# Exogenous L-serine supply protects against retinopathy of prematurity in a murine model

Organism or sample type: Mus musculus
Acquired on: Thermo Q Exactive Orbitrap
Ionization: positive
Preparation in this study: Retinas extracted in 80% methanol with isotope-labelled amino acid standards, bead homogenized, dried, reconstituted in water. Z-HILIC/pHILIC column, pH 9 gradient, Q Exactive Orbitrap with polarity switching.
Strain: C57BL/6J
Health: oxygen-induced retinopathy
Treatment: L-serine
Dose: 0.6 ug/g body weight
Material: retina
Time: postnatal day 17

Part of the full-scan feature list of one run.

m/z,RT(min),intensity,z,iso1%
170.0570,12.42,1.4e5,-,-
264.0385,12.42,1.1e5,-,-
87.0791,12.42,7.3e4,-,-
203.1383,12.42,4.9e4,-,-
303.0465,12.42,4.7e4,-,-
308.0899,12.42,4.1e4,-,-
332.1552,12.42,3.9e4,-,-
414.1165,12.44,8.8e4,-,-
198.0267,12.44,6.6e4,-,-
192.0317,12.44,3.6e4,-,-
451.1658,12.46,1.5e5,1,18
102.0552,12.49,2.2e5,-,-
484.1152,12.49,2.1e5,1,22
269.0756,12.49,1.4e5,-,-
241.0811,12.49,1.3e5,-,-
263.0862,12.49,1.2e5,-,-
343.0526,12.49,1.2e5,-,-
631.1697,12.49,1.2e5,-,-
190.1179,12.49,8.8e4,-,-
245.0761,12.49,5.1e4,-,-
131.0814,12.49,4.7e4,-,-
84.0589,12.49,4.4e4,-,-
436.1664,12.49,4.2e4,-,-
185.0550,12.49,3.7e4,-,-
111.0683,12.49,2.8e4,-,-
110.0922,12.49,2.1e4,-,-
158.0443,12.51,1.9e5,-,-
86.0968,12.51,1.6e5,-,-
82.0656,12.51,1.5e5,-,-
136.0388,12.51,9.1e4,-,-
127.0865,12.51,4.0e4,-,-
88.8573,12.51,3.0e4,-,-
69.0340,12.51,2.6e4,-,-
171.0758,12.51,2.2e4,-,-
140.0102,12.54,4.2e4,-,-
131.9942,12.54,3.6e4,-,-
156.1013,12.54,3.5e4,-,-
148.0268,12.54,3.0e4,-,-
82.5401,12.54,2.6e4,-,-
87.2674,12.54,2.5e4,-,-
362.0823,12.56,1.4e5,-,-
78.3582,12.56,6.9e4,-,-
81.0452,12.56,6.8e4,-,-
240.0985,12.56,5.2e4,-,-
166.0619,12.56,4.9e4,-,-
389.1778,12.56,4.7e4,-,-
191.0655,12.56,4.7e4,-,-
157.2604,12.56,4.6e4,-,-
515.2116,12.56,4.3e4,-,-
905.8329,12.56,3.4e4,-,-
100.1123,12.56,3.2e4,-,-
684.0566,12.56,3.1e4,-,-
141.1382,12.56,2.9e4,-,-
173.0914,12.56,2.6e4,-,-
91.0546,12.56,2.4e4,-,-
90.4910,12.56,2.4e4,-,-
280.0909,12.58,2.4e5,-,-
188.0366,12.58,5.4e4,-,-
221.8742,12.58,5.2e4,-,-
342.1119,12.58,5.1e4,-,-
102.1279,12.58,4.1e4,-,-
258.4098,12.58,3.6e4,-,-
574.8007,12.58,3.1e4,-,-
144.9502,12.58,3.1e4,-,-
157.2622,12.58,3.1e4,-,-
296.0649,12.58,3.0e4,-,-
92.1700,12.58,2.9e4,-,-
89.0881,12.58,2.6e4,-,-
85.7204,12.58,2.5e4,-,-
86.5995,12.58,2.4e4,-,-
187.1545,12.58,2.3e4,-,-
277.1380,12.60,9.2e4,-,-
284.1051,12.60,7.1e4,-,-
360.1221,12.60,7.1e4,-,-
256.9598,12.60,6.9e4,-,-
130.0974,12.60,6.8e4,-,-
259.2659,12.60,6.2e4,-,-
291.0810,12.60,5.0e4,-,-
257.8090,12.60,4.6e4,-,-
353.8399,12.60,4.0e4,-,-
302.9508,12.60,3.9e4,-,-
177.0992,12.60,3.8e4,-,-
71.0729,12.60,3.0e4,-,-
115.5397,12.60,3.0e4,-,-
176.0600,12.60,2.8e4,-,-
69.8945,12.60,2.7e4,-,-
85.9386,12.60,2.3e4,-,-
125.0708,12.63,8.6e4,-,-
134.0444,12.63,6.4e4,-,-
135.0298,12.63,6.0e4,-,-
104.1262,12.63,5.1e4,-,-
304.0238,12.63,5.0e4,-,-
278.9086,12.63,4.3e4,-,-
266.1220,12.63,3.5e4,-,-
489.7604,12.63,3.4e4,-,-
92.6581,12.63,2.7e4,-,-
67.1585,12.63,2.6e4,-,-
82.1293,12.63,2.3e4,-,-
156.0402,12.65,6.5e4,-,-
727.1211,12.65,4.8e4,-,-
629.0519,12.65,3.8e4,-,-
88.4592,12.65,3.7e4,-,-
117.0754,12.65,3.6e4,-,-
132.9642,12.65,3.4e4,-,-
84.6396,12.65,2.4e4,-,-
147.1139,12.67,8.1e4,-,-
76.0516,12.67,7.9e4,-,-
150.0755,12.67,4.3e4,-,-
84.6841,12.67,4.2e4,-,-
111.0683,12.67,3.2e4,-,-
442.0414,12.67,3.1e4,-,-
146.1496,12.70,2.1e5,-,-
95.0606,12.70,1.5e5,-,-
386.0457,12.70,1.2e5,-,-
334.1232,12.70,1.2e5,-,-
316.0780,12.70,8.4e4,-,-
217.1537,12.70,6.3e4,-,-
149.0228,12.70,6.1e4,-,-
100.0558,12.70,5.2e4,-,-
106.0305,12.70,4.3e4,-,-
92.0467,12.70,4.2e4,-,-
147.0439,12.70,4.1e4,-,-
522.0076,12.70,3.8e4,-,-
112.0869,12.70,3.7e4,-,-
86.0645,12.70,3.1e4,-,-
103.1232,12.70,2.8e4,-,-
74.0718,12.70,2.4e4,-,-
316.8932,12.70,2.2e4,-,-
162.0751,12.72,1.8e5,-,-
103.9556,12.72,1.3e5,-,-
405.1602,12.72,1.3e5,-,-
102.0915,12.72,1.2e5,-,-
133.0825,12.72,1.2e5,-,-
157.0732,12.72,1.2e5,-,-
128.0176,12.72,1.0e5,-,-
89.0682,12.72,9.7e4,-,-
79.0435,12.72,7.7e4,-,-
170.0917,12.72,7.1e4,-,-
138.5992,12.72,5.9e4,-,-
137.0454,12.72,5.6e4,-,-
138.0546,12.72,5.0e4,-,-
130.0232,12.72,4.7e4,-,-
164.0904,12.72,4.6e4,-,-
205.0810,12.72,4.1e4,-,-
84.0585,12.72,2.5e4,-,-
334.0342,12.74,2.2e5,1,9
93.0450,12.74,1.7e5,-,-
164.0840,12.74,1.4e5,-,-
361.1817,12.74,1.2e5,-,-
110.0922,12.74,4.9e4,-,-
263.0723,12.74,4.8e4,-,-
366.0779,12.74,3.5e4,-,-
320.1076,12.74,3.3e4,-,-
77.0368,12.74,2.9e4,-,-
278.1235,12.76,2.3e5,1,13
111.0553,12.76,9.1e4,-,-
76.0275,12.76,5.9e4,-,-
263.0860,12.76,5.8e4,-,-
163.0607,12.76,5.3e4,-,-
102.0714,12.76,4.4e4,-,-
172.0709,12.76,3.4e4,-,-
419.3144,12.76,2.8e4,-,-
228.2313,12.76,2.8e4,-,-
90.0707,12.76,2.5e4,-,-
171.1372,12.76,2.3e4,-,-
84.0812,12.79,7.1e4,-,-
336.0677,12.79,5.7e4,-,-
91.0586,12.79,5.4e4,-,-
283.0177,12.79,3.8e4,-,-
84.6849,12.79,3.6e4,-,-
117.0658,12.79,3.3e4,-,-
155.0697,12.79,2.2e4,-,-
303.0462,12.79,2.2e4,-,-
129.1021,12.81,4.2e4,-,-
249.0708,12.81,4.0e4,-,-
221.8713,12.81,3.4e4,-,-
257.2656,12.81,2.8e4,-,-
110.0925,12.81,2.2e4,-,-
101.0348,12.83,1.5e5,-,-
299.0836,12.83,1.2e5,-,-
260.0755,12.83,1.1e5,-,-
127.0976,12.83,6.6e4,-,-
278.0985,12.83,3.9e4,-,-
309.1280,12.83,3.3e4,-,-
590.0876,12.83,2.7e4,-,-
283.1156,12.83,2.7e4,-,-
91.0544,12.83,2.4e4,-,-
90.0399,12.83,2.3e4,-,-
119.0581,12.85,1.4e5,-,-
100.0508,12.85,7.6e4,-,-
444.0302,12.85,6.1e4,-,-
214.0700,12.85,5.4e4,-,-
73.0401,12.85,4.1e4,-,-
325.1184,12.85,3.1e4,-,-
149.0631,12.85,2.6e4,-,-
187.1256,12.85,2.4e4,-,-
103.9555,12.88,1.1e5,-,-
72.0562,12.88,7.9e4,-,-
350.1545,12.88,5.7e4,-,-
346.0400,12.88,4.7e4,-,-
